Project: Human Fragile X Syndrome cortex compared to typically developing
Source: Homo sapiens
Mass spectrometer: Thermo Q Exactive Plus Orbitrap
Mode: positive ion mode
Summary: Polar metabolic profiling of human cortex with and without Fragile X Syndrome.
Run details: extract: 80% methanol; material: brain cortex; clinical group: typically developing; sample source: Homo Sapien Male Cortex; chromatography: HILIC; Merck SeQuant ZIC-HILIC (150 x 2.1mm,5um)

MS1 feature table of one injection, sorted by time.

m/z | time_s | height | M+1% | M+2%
659.746 | 670 | 9.2e4 | - | -
103.753 | 670 | 5.7e4 | - | -
988.937 | 671 | 6.5e5 | 22 | -
988.879 | 671 | 6.4e5 | - | -
884.840 | 671 | 3.8e5 | - | -
884.524 | 671 | 3.4e5 | - | -
840.500 | 671 | 2.7e5 | - | -
840.398 | 671 | 1.8e5 | - | -
840.349 | 671 | 1.7e5 | - | -
987.819 | 671 | 1.6e5 | - | -
986.055 | 671 | 1.5e5 | - | -
931.162 | 671 | 1.2e5 | - | -
988.231 | 671 | 1.2e5 | - | -
932.553 | 671 | 1.0e5 | - | -
986.763 | 671 | 7.8e4 | - | -
103.746 | 671 | 6.3e4 | - | -
109.849 | 671 | 6.0e4 | - | -
142.086 | 671 | 6.0e4 | - | -
988.407 | 673 | 6.0e5 | - | -
884.629 | 673 | 5.9e5 | - | -
884.682 | 673 | 5.5e5 | - | -
884.577 | 673 | 4.8e5 | - | -
988.996 | 673 | 3.8e5 | - | -
884.893 | 673 | 3.6e5 | - | -
840.649 | 673 | 2.8e5 | - | -
989.055 | 673 | 2.7e5 | 58 | 38
884.946 | 673 | 2.4e5 | 48 | -
183.186 | 673 | 2.2e5 | - | -
295.059 | 673 | 2.1e5 | - | -
279.093 | 673 | 1.9e5 | - | -
932.663 | 673 | 1.4e5 | 71 | -
120.102 | 673 | 1.3e5 | - | -
883.944 | 673 | 1.2e5 | - | -
840.699 | 673 | 1.2e5 | - | -
935.163 | 673 | 1.1e5 | - | -
176.961 | 673 | 1.0e5 | - | -
935.995 | 673 | 7.7e4 | - | -
159.100 | 673 | 6.3e4 | - | -
198.943 | 673 | 5.6e4 | - | -
988.349 | 674 | 4.7e5 | - | -
933.497 | 674 | 3.5e5 | - | -
884.471 | 674 | 3.5e5 | - | -
146.980 | 674 | 2.2e5 | - | -
932.719 | 674 | 2.0e5 | - | -
627.201 | 674 | 2.0e5 | - | -
932.830 | 674 | 1.8e5 | - | -
934.276 | 674 | 1.6e5 | - | -
935.221 | 674 | 1.4e5 | 74 | -
883.628 | 674 | 1.2e5 | - | -
883.997 | 674 | 1.1e5 | - | -
164.128 | 674 | 9.9e4 | - | -
310.087 | 674 | 7.6e4 | - | -
109.842 | 674 | 4.9e4 | - | -
103.740 | 674 | 4.9e4 | - | -
109.856 | 674 | 4.7e4 | - | -
215.016 | 675 | 1.8e5 | - | -
932.608 | 675 | 1.5e5 | - | -
884.366 | 675 | 1.5e5 | - | -
987.937 | 675 | 1.3e5 | - | -
929.771 | 675 | 1.3e5 | - | -
142.939 | 675 | 1.3e5 | - | -
883.890 | 675 | 1.2e5 | - | -
840.849 | 675 | 1.2e5 | - | -
935.940 | 675 | 1.1e5 | - | -
885.103 | 675 | 1.0e5 | - | -
985.288 | 675 | 1.0e5 | - | -
103.956 | 675 | 7.1e4 | - | -
839.452 | 675 | 6.6e4 | - | -
933.608 | 677 | 7.8e5 | - | -
933.552 | 677 | 7.0e5 | 71 | -
884.735 | 677 | 6.0e5 | - | -
934.109 | 677 | 3.4e5 | - | -
884.998 | 677 | 2.3e5 | - | -
989.173 | 677 | 1.6e5 | - | -
987.466 | 677 | 1.5e5 | - | -
883.787 | 677 | 1.5e5 | - | -
990.113 | 677 | 1.3e5 | - | -
885.893 | 677 | 1.1e5 | - | -
202.997 | 677 | 1.0e5 | - | -
930.500 | 677 | 8.9e4 | - | -
124.041 | 677 | 7.7e4 | - | -
434.985 | 677 | 5.6e4 | - | -
934.164 | 678 | 2.5e5 | - | -
840.299 | 678 | 2.0e5 | - | -
659.670 | 678 | 1.6e5 | - | -
933.385 | 678 | 1.5e5 | - | -
659.824 | 678 | 1.2e5 | - | -
989.760 | 678 | 9.1e4 | - | -
990.642 | 678 | 8.2e4 | - | -
164.921 | 678 | 6.9e4 | - | -
985.818 | 678 | 6.0e4 | - | -
125.071 | 678 | 5.6e4 | - | -
933.997 | 680 | 6.2e5 | 29 | -
840.549 | 680 | 2.7e5 | - | -
932.498 | 680 | 1.5e5 | - | -
934.938 | 680 | 1.5e5 | - | -
885.788 | 680 | 1.3e5 | - | -
985.877 | 680 | 1.0e5 | - | -
986.232 | 680 | 9.7e4 | - | -
479.198 | 680 | 5.9e4 | - | -
464.081 | 680 | 5.8e4 | - | -
284.961 | 680 | 5.6e4 | - | -
156.102 | 680 | 4.4e4 | - | -
840.599 | 681 | 2.0e5 | - | -
989.994 | 681 | 1.6e5 | - | -
987.526 | 681 | 1.4e5 | - | -
779.607 | 681 | 1.2e5 | - | -
428.275 | 681 | 6.7e4 | - | -
932.884 | 683 | 2.1e5 | - | -
935.106 | 683 | 1.7e5 | - | -
933.054 | 683 | 1.5e5 | - | -
95.061 | 683 | 1.0e5 | - | -
606.084 | 683 | 9.1e4 | - | -
269.211 | 683 | 7.9e4 | - | -
369.249 | 683 | 6.6e4 | - | -
884.788 | 684 | 4.5e5 | - | -
987.642 | 684 | 2.0e5 | - | -
885.052 | 684 | 1.6e5 | - | -
931.276 | 684 | 1.1e5 | - | -
112.087 | 684 | 8.8e4 | - | -
456.122 | 684 | 8.4e4 | - | -
186.597 | 684 | 7.2e4 | - | -
988.291 | 686 | 3.1e5 | - | -
932.940 | 686 | 2.6e5 | - | -
142.948 | 686 | 1.5e5 | - | -
195.111 | 686 | 8.0e4 | - | -
191.139 | 687 | 2.8e5 | - | -
714.977 | 687 | 1.9e5 | - | -
659.979 | 687 | 1.1e5 | - | -
434.140 | 689 | 1.2e5 | - | -
250.051 | 689 | 8.3e4 | - | -
715.966 | 690 | 3.9e5 | - | -
792.641 | 690 | 3.7e5 | - | -
739.865 | 690 | 2.5e5 | - | -
739.899 | 690 | 2.4e5 | - | -
765.308 | 690 | 1.8e5 | - | -
117.074 | 690 | 1.5e5 | - | -
134.101 | 690 | 1.5e5 | - | -
883.678 | 690 | 1.4e5 | - | -
240.132 | 690 | 1.1e5 | - | -
712.575 | 692 | 5.7e5 | - | -
691.072 | 692 | 3.8e5 | - | -
739.966 | 692 | 3.7e5 | - | -
765.273 | 692 | 3.0e5 | - | -
786.219 | 692 | 1.6e5 | - | -
712.605 | 693 | 5.7e5 | - | -
691.163 | 693 | 5.3e5 | - | -
760.012 | 693 | 3.6e5 | - | -
765.344 | 693 | 3.1e5 | - | -
670.983 | 693 | 2.3e5 | - | -
693.466 | 693 | 1.4e5 | - | -
712.448 | 693 | 1.3e5 | - | -
821.995 | 693 | 1.1e5 | - | -
115.087 | 694 | 7.8e5 | - | -
670.805 | 694 | 4.7e5 | - | -
691.042 | 694 | 4.4e5 | - | -
735.690 | 694 | 3.5e5 | - | -
712.077 | 694 | 3.1e5 | - | -
911.851 | 694 | 2.8e5 | - | -
759.980 | 694 | 2.8e5 | - | -
760.245 | 694 | 2.7e5 | - | -
760.179 | 694 | 2.7e5 | - | -
70.066 | 694 | 2.7e5 | - | -
814.368 | 694 | 2.5e5 | - | -
844.455 | 694 | 2.5e5 | - | -
735.528 | 694 | 2.4e5 | - | -
786.324 | 694 | 1.9e5 | - | -
714.555 | 694 | 1.6e5 | 99 | -
670.747 | 696 | 5.6e5 | - | -
691.254 | 696 | 4.8e5 | - | -
670.894 | 696 | 4.8e5 | - | -
760.045 | 696 | 4.7e5 | - | -
633.651 | 696 | 4.1e5 | - | -
735.560 | 696 | 3.8e5 | - | -
651.612 | 696 | 3.1e5 | - | -
739.732 | 696 | 3.1e5 | - | -
670.659 | 696 | 3.0e5 | - | -
739.831 | 696 | 3.0e5 | - | -
844.382 | 696 | 3.0e5 | - | -
693.559 | 696 | 2.8e5 | - | -
738.332 | 696 | 2.7e5 | - | -
949.844 | 696 | 2.6e5 | - | -
844.569 | 696 | 2.6e5 | - | -
786.288 | 696 | 2.4e5 | - | -
693.747 | 696 | 1.6e5 | - | -
670.335 | 696 | 1.5e5 | - | -
735.592 | 697 | 5.9e5 | - | -
651.640 | 697 | 4.4e5 | - | -
691.224 | 697 | 4.3e5 | - | -
691.133 | 697 | 4.2e5 | - | -
814.406 | 697 | 4.0e5 | - | -
670.835 | 697 | 3.9e5 | - | -
670.953 | 697 | 3.6e5 | - | -
735.754 | 697 | 3.4e5 | - | -
760.145 | 697 | 3.4e5 | - | -
911.972 | 697 | 3.2e5 | - | -
670.717 | 697 | 3.1e5 | - | -
691.194 | 697 | 3.1e5 | - | -
712.762 | 697 | 3.0e5 | - | -
760.212 | 697 | 2.8e5 | - | -
651.726 | 697 | 2.3e5 | 56 | -
651.497 | 697 | 2.0e5 | - | -
424.102 | 697 | 1.8e5 | - | -
949.928 | 697 | 1.6e5 | - | -
876.744 | 697 | 1.3e5 | - | -
712.699 | 699 | 6.5e5 | - | -
691.011 | 699 | 6.4e5 | - | -
712.731 | 699 | 4.1e5 | - | -
651.669 | 699 | 3.4e5 | - | -
691.102 | 699 | 3.3e5 | - | -
786.254 | 699 | 3.1e5 | - | -
651.698 | 699 | 3.1e5 | - | -
693.654 | 699 | 2.9e5 | - | -
712.794 | 699 | 2.7e5 | - | -
760.077 | 699 | 2.5e5 | - | -
341.003 | 699 | 2.3e5 | - | -
911.893 | 699 | 2.0e5 | - | -
651.783 | 699 | 2.0e5 | - | -
876.973 | 699 | 1.9e5 | - | -
735.656 | 700 | 5.2e5 | - | -
712.637 | 700 | 3.7e5 | - | -
735.721 | 700 | 3.3e5 | - | -
786.183 | 700 | 3.0e5 | - | -
735.495 | 700 | 3.0e5 | - | -
760.112 | 700 | 2.9e5 | - | -
735.819 | 700 | 2.6e5 | - | -
671.041 | 700 | 2.5e5 | - | -
814.296 | 700 | 2.1e5 | - | -
716.094 | 700 | 1.8e5 | - | -
660.055 | 700 | 1.7e5 | - | -
712.668 | 702 | 5.0e5 | - | -
690.981 | 702 | 2.9e5 | - | -
712.510 | 702 | 2.9e5 | - | -
670.688 | 703 | 5.0e5 | - | -
691.315 | 703 | 1.7e5 | - | -
735.430 | 705 | 1.3e5 | - | -
715.259 | 705 | 1.1e5 | - | -
633.539 | 706 | 1.8e5 | - | -
406.145 | 706 | 1.5e5 | - | -
633.484 | 706 | 1.0e5 | - | -
735.624 | 708 | 3.5e5 | - | -
884.787 | 708 | 2.6e5 | - | -
659.747 | 709 | 3.7e5 | - | -
884.472 | 709 | 1.3e5 | - | -
714.726 | 710 | 3.2e5 | - | -
884.524 | 710 | 2.8e5 | - | -
712.824 | 710 | 1.8e5 | - | -
989.053 | 710 | 1.7e5 | - | -
934.109 | 712 | 2.0e5 | - | -
693.622 | 712 | 1.5e5 | - | -
116.107 | 712 | 1.1e5 | - | -
183.110 | 713 | 2.6e5 | - | -
205.118 | 713 | 1.7e5 | - | -
779.791 | 713 | 1.1e5 | - | -
372.216 | 713 | 9.4e4 | - | -
123.594 | 715 | 1.4e5 | - | -
162.126 | 715 | 1.2e5 | - | -
884.944 | 715 | 1.1e5 | - | -
840.550 | 716 | 1.2e5 | - | -
840.648 | 716 | 1.2e5 | - | -
659.901 | 718 | 2.6e5 | - | -
98.097 | 718 | 2.2e5 | - | -
115.583 | 718 | 1.5e5 | - | -
228.171 | 718 | 1.5e5 | - | -
143.118 | 718 | 1.0e5 | - | -
884.893 | 719 | 1.8e5 | - | -
884.839 | 719 | 1.8e5 | - | -
131.089 | 719 | 7.3e4 | - | -
383.240 | 721 | 1.0e5 | - | -
714.642 | 722 | 3.4e5 | 70 | -
705.304 | 722 | 2.3e5 | - | -
523.998 | 722 | 1.5e5 | - | -
714.389 | 722 | 1.4e5 | - | -
187.108 | 722 | 1.1e5 | - | -
373.322 | 722 | 5.8e4 | - | -
933.443 | 724 | 1.1e5 | - | -
786.289 | 724 | 1.0e5 | - | -
148.060 | 724 | 8.6e4 | - | -
714.559 | 725 | 3.1e5 | - | -
252.134 | 725 | 1.9e5 | - | -
650.897 | 725 | 1.3e5 | - | -
840.448 | 725 | 1.1e5 | - | -
220.925 | 725 | 8.9e4 | - | -
840.499 | 725 | 8.1e4 | - | -
96.045 | 725 | 7.4e4 | - | -
112.087 | 725 | 7.0e4 | - | -
120.081 | 725 | 6.3e4 | - | -
144.982 | 726 | 4.4e5 | - | -
157.170 | 726 | 4.1e5 | - | -
146.980 | 726 | 2.1e5 | - | -
250.038 | 726 | 1.0e5 | - | -
612.695 | 726 | 7.7e4 | - | -
779.700 | 728 | 1.3e5 | - | -
428.275 | 728 | 6.3e4 | - | -
659.978 | 731 | 1.8e5 | - | -
857.569 | 731 | 9.1e4 | - | -
933.055 | 731 | 9.1e4 | - | -
612.623 | 731 | 7.4e4 | - | -
84.012 | 731 | 6.4e4 | - | -
183.186 | 732 | 9.1e4 | - | -
124.041 | 732 | 7.6e4 | - | -
487.213 | 734 | 1.8e5 | - | -
128.954 | 734 | 1.3e5 | - | -
164.930 | 734 | 8.0e4 | - | -
172.116 | 734 | 7.5e4 | - | -
857.268 | 734 | 7.4e4 | - | -
884.997 | 735 | 1.6e5 | - | -
163.054 | 735 | 1.3e5 | - | -
107.071 | 735 | 7.5e4 | - | -
278.207 | 735 | 5.6e4 | - | -
712.669 | 737 | 1.2e5 | - | -
599.165 | 737 | 6.5e4 | - | -
76.076 | 737 | 5.7e4 | - | -
735.557 | 738 | 1.3e5 | - | -
325.160 | 738 | 1.1e5 | - | -
651.698 | 738 | 9.5e4 | - | -
241.154 | 738 | 6.1e4 | - | -
670.806 | 740 | 1.3e5 | - | -
166.086 | 740 | 6.7e4 | - | -
125.038 | 744 | 9.9e4 | - | -
96.045 | 744 | 6.3e4 | - | -
988.701 | 745 | 5.5e5 | - | -
714.893 | 745 | 2.3e5 | - | -
932.657 | 745 | 8.1e4 | - | -
122.027 | 745 | 7.0e4 | - | -
988.349 | 747 | 1.8e5 | - | -
276.129 | 747 | 8.3e4 | - | -
254.147 | 748 | 4.1e5 | - | -
988.407 | 750 | 2.4e5 | - | -
200.139 | 750 | 2.3e5 | - | -
233.163 | 750 | 2.2e5 | - | -
130.091 | 750 | 1.3e5 | - | -
183.186 | 750 | 8.7e4 | - | -
118.123 | 750 | 7.4e4 | - | -
215.139 | 751 | 5.8e5 | - | -
197.128 | 751 | 2.8e5 | - | -
198.112 | 751 | 2.8e5 | - | -
108.073 | 751 | 2.6e5 | - | -
612.765 | 751 | 2.2e5 | - | -
276.155 | 751 | 1.9e5 | - | -
884.473 | 751 | 1.4e5 | - | -
934.107 | 751 | 1.3e5 | - | -
111.044 | 751 | 8.1e4 | - | -
659.670 | 753 | 3.0e5 | - | -
204.134 | 753 | 2.4e5 | - | -
660.055 | 753 | 1.7e5 | - | -
101.108 | 753 | 1.6e5 | - | -
130.081 | 753 | 1.4e5 | - | -
158.083 | 753 | 8.2e4 | - | -
117.102 | 753 | 8.0e4 | - | -
218.186 | 754 | 4.1e5 | - | -
779.609 | 754 | 2.1e5 | - | -
779.699 | 754 | 1.5e5 | - | -
659.593 | 754 | 1.5e5 | - | -
284.961 | 754 | 9.0e4 | - | -
232.176 | 754 | 8.8e4 | - | -
159.157 | 754 | 7.1e4 | - | -
443.253 | 756 | 3.8e5 | 25 | -
468.182 | 756 | 2.0e5 | - | -
232.156 | 756 | 1.6e5 | - | -
934.164 | 756 | 1.4e5 | - | -
660.132 | 756 | 1.1e5 | - | -
212.085 | 756 | 7.4e4 | - | -
304.066 | 757 | 8.0e5 | 12 | -
367.134 | 757 | 6.2e5 | 14 | -
204.171 | 757 | 2.7e5 | - | -
988.877 | 757 | 2.6e5 | - | -
194.045 | 757 | 1.9e5 | - | -
840.548 | 757 | 1.2e5 | - | -
218.150 | 757 | 1.1e5 | - | -
933.441 | 757 | 1.1e5 | - | -
665.128 | 757 | 9.4e4 | - | -
276.071 | 758 | 3.4e5 | - | -
148.110 | 758 | 2.8e5 | - | -
210.108 | 758 | 2.0e5 | - | -
884.892 | 758 | 1.9e5 | - | -
212.055 | 758 | 1.8e5 | - | -
147.118 | 758 | 1.8e5 | - | -
705.222 | 758 | 1.3e5 | - | -
857.367 | 758 | 8.8e4 | - | -
286.055 | 760 | 3.0e5 | - | -
779.517 | 760 | 2.9e5 | - | -
714.475 | 760 | 2.8e5 | 118 | -
147.107 | 760 | 2.6e5 | - | -
258.061 | 760 | 2.2e5 | - | -
112.076 | 760 | 1.9e5 | - | -
715.059 | 760 | 1.7e5 | - | -
167.081 | 760 | 1.4e5 | - | -
324.081 | 760 | 1.3e5 | - | -
147.105 | 760 | 1.3e5 | - | -
82.066 | 760 | 1.0e5 | - | -
214.099 | 760 | 9.1e4 | - | -
240.050 | 760 | 9.0e4 | - | -
99.092 | 760 | 8.3e4 | - | -
171.100 | 760 | 8.1e4 | - | -
358.200 | 761 | 6.7e5 | 15 | -
360.032 | 761 | 3.1e5 | - | -
256.101 | 761 | 1.6e5 | - | -
130.082 | 761 | 1.6e5 | - | -
130.082 | 761 | 1.3e5 | - | -
